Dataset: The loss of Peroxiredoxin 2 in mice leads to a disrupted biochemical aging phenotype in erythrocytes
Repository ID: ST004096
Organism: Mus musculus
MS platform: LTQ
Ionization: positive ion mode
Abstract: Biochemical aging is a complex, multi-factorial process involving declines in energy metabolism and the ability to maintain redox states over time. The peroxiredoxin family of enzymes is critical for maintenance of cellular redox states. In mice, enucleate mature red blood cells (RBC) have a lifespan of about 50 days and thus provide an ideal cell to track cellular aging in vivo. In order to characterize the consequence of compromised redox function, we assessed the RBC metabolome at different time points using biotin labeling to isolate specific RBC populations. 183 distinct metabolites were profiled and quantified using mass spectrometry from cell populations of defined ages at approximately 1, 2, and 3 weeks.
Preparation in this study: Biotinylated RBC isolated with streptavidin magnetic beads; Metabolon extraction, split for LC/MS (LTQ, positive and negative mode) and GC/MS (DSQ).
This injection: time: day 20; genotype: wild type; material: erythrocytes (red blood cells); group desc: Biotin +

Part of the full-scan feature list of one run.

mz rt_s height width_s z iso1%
329.3 119 1.1e4 6 - -
240.1 119 1.1e4 4 - -
231.1 119 4.2e4 2 - -
209.1 119 2.5e4 3 - -
531.1 119 1.4e4 3 1 33
286.2 121 1.1e4 3 - -
410.6 121 2.3e4 4 - -
316.3 121 2.2e4 2 1 28
242.1 123 1.8e4 2 - -
409.1 123 1.5e4 5 - -
445.1 124 2.2e4 3 1 23
410.3 124 1.6e4 3 - -
193.2 124 1.3e4 22 - -
410.8 125 2.6e4 5 - -
201.0 126 3.5e4 7 - -
411.6 126 3.4e4 14 - -
255.1 126 1.7e4 3 - -
229.0 127 4.8e4 2 - -
133.1 127 2.2e4 22 - -
228.1 127 1.8e4 4 - -
391.0 127 1.6e4 42 - -
805.6 127 1.1e4 8 - -
162.1 128 1.9e4 41 - -
280.0 128 3.3e4 4 - -
216.2 128 2.0e4 7 - -
122.2 128 1.1e4 20 - -
259.9 130 1.3e4 11 - -
146.1 131 5.5e4 3 - -
329.3 131 1.4e4 2 - -
203.0 131 1.8e4 21 - -
128.3 131 1.8e4 5 - -
278.3 131 1.0e4 8 - -
410.2 132 1.7e4 6 - -
251.1 132 1.6e4 22 - -
300.2 132 3.3e4 1 - -
301.0 132 1.7e4 3 1 31
190.1 132 1.5e4 21 - -
340.9 133 1.2e4 5 - -
517.9 133 1.2e4 3 - -
294.1 133 1.0e4 4 - -
603.8 133 7.5e4 3 1 60
313.8 133 2.4e4 2 - -
315.9 133 1.9e4 2 - -
343.8 133 1.8e4 2 1 23
812.3 133 1.3e4 3 - -
321.1 133 1.1e4 3 - -
322.3 134 1.7e4 2 - -
426.1 134 1.2e4 2 - -
440.2 134 1.2e4 3 - -
232.1 134 3.1e4 3 - -
194.1 134 3.0e4 23 - -
310.9 134 1.1e4 3 - -
208.2 134 6.4e4 2 - -
134.2 134 2.1e4 30 - -
298.2 135 7.3e4 2 1 24
205.1 135 3.7e4 22 - -
411.1 135 3.0e4 9 - -
117.1 135 2.1e4 2 - -
261.1 135 1.5e4 5 - -
256.1 136 6.7e4 3 1 18
316.2 136 6.5e4 2 1 16
275.1 136 2.1e4 2 - -
239.2 136 2.0e4 17 - -
410.2 136 1.8e4 19 - -
284.1 136 1.2e4 3 - -
164.0 137 4.9e4 23 - -
445.2 137 1.2e4 3 - -
307.1 137 1.2e4 3 - -
121.1 137 4.5e4 20 - -
244.1 138 2.7e4 2 - -
148.2 138 3.1e4 22 - -
283.1 138 1.4e4 10 - -
245.1 139 2.9e4 5 - -
329.3 139 1.2e4 2 - -
328.2 139 1.0e4 8 - -
300.3 140 5.0e4 2 1 13
445.1 140 3.4e4 2 - -
246.1 140 1.9e4 5 - -
101.2 141 1.4e4 22 - -
805.3 141 1.2e4 14 - -
394.4 143 5.9e4 3 - -
224.0 144 2.7e4 14 - -
177.0 145 2.1e4 22 - -
533.1 145 1.5e4 2 - -
137.1 145 1.8e4 11 - -
154.1 145 1.2e4 2 - -
410.8 146 2.5e4 3 - -
259.9 146 1.3e4 7 - -
411.8 147 3.1e4 3 - -
445.1 147 2.5e4 2 1 30
175.0 147 2.5e4 24 - -
278.3 147 1.2e4 15 - -
394.4 147 8.4e4 4 - -
468.1 147 5.8e4 2 1 24
162.1 147 2.3e4 23 - -
416.2 149 1.8e4 3 - -
242.1 149 1.1e4 19 - -
259.1 149 1.0e4 5 - -
811.0 149 1.5e4 4 - -
507.8 149 1.4e4 3 1 41
264.1 149 1.0e4 8 - -
300.1 150 5.0e4 2 - -
261.1 150 2.4e4 2 - -
235.1 150 1.2e4 30 - -
299.2 150 1.2e4 4 - -
412.7 150 1.2e4 6 - -
305.2 150 1.2e4 2 - -
206.1 150 6.0e4 2 - -
201.0 150 5.1e4 3 - -
301.0 150 1.9e4 3 - -
319.2 150 1.8e4 2 1 34
805.4 150 1.2e4 4 - -
507.6 150 1.0e4 3 - -
160.1 150 1.6e4 22 - -
329.2 150 1.2e4 5 - -
328.1 151 1.4e4 2 - -
237.1 151 9.9e3 9 - -
105.1 151 1.9e4 28 - -
156.2 151 1.0e4 22 - -
230.1 152 1.8e4 4 - -
474.1 152 3.5e4 1 1 34
412.5 152 1.3e4 4 - -
312.4 153 1.1e4 3 - -
233.2 153 1.4e4 15 - -
403.2 153 1.0e4 2 - -
411.0 154 4.9e4 4 - -
227.2 154 5.2e4 2 - -
228.1 154 3.5e4 4 - -
284.1 154 3.2e4 3 - -
417.3 154 3.1e4 20 - -
258.1 154 1.8e4 2 - -
220.0 154 1.8e4 22 - -
418.4 154 1.5e4 14 - -
289.2 154 1.2e4 2 - -
275.1 154 1.2e4 3 - -
214.0 155 4.5e4 2 - -
179.1 155 3.8e4 2 - -
219.1 155 3.6e4 2 - -
218.1 155 1.9e4 44 - -
257.0 155 1.4e4 2 - -
411.8 155 3.8e4 3 1 33
313.0 155 1.7e4 11 - -
361.0 156 3.6e4 3 1 32
437.3 156 1.2e4 2 - -
372.3 156 1.2e4 3 1 20
409.0 156 1.2e4 9 - -
282.4 156 1.0e4 2 - -
261.2 156 6.3e4 2 - -
337.8 156 6.3e4 2 1 12
584.8 156 6.1e4 2 1 43
299.9 156 5.1e4 2 - -
446.9 156 2.3e4 2 - -
285.0 156 2.3e4 3 - -
301.0 156 2.3e4 3 - -
439.0 156 2.3e4 3 - -
445.9 156 2.1e4 2 - -
299.1 156 2.0e4 2 - -
272.2 156 2.0e4 2 - -
447.9 156 1.9e4 2 - -
445.0 156 1.9e4 1 - -
364.2 156 1.9e4 2 - -
436.9 156 1.8e4 3 - -
229.1 156 1.8e4 7 - -
448.7 156 1.8e4 2 1 35
435.1 156 1.7e4 3 - -
440.0 156 1.7e4 1 - -
365.2 156 1.6e4 1 - -
366.1 156 1.6e4 3 - -
286.0 156 1.4e4 3 - -
442.4 156 1.2e4 3 - -
375.0 156 7.3e4 1 1 19
190.1 156 6.8e4 2 - -
336.0 156 5.2e4 2 - -
353.8 156 4.1e4 2 1 30
557.9 156 2.5e4 2 - -
357.1 156 2.4e4 3 - -
303.0 156 2.2e4 3 - -
334.8 156 2.2e4 2 - -
440.9 156 2.1e4 2 - -
558.9 156 1.9e4 2 - -
356.1 156 1.4e4 3 - -
298.1 156 1.3e4 3 - -
436.3 156 1.2e4 3 - -
441.9 156 1.2e4 9 - -
560.3 156 1.2e4 4 1 44
420.2 156 1.1e4 5 - -
351.9 157 6.1e4 2 - -
406.0 157 2.7e4 3 - -
308.2 157 1.4e4 4 - -
270.1 157 1.3e4 4 - -
463.7 157 1.3e4 3 1 13
603.0 157 1.2e4 3 - -
374.3 157 1.2e4 6 - -
591.0 157 7.1e4 2 1 36
574.1 157 6.2e4 2 - -
386.8 157 5.5e4 2 1 28
244.0 157 4.6e4 2 - -
460.2 157 4.5e4 3 1 24
641.0 157 4.4e4 3 - -
616.2 157 3.2e4 2 1 43
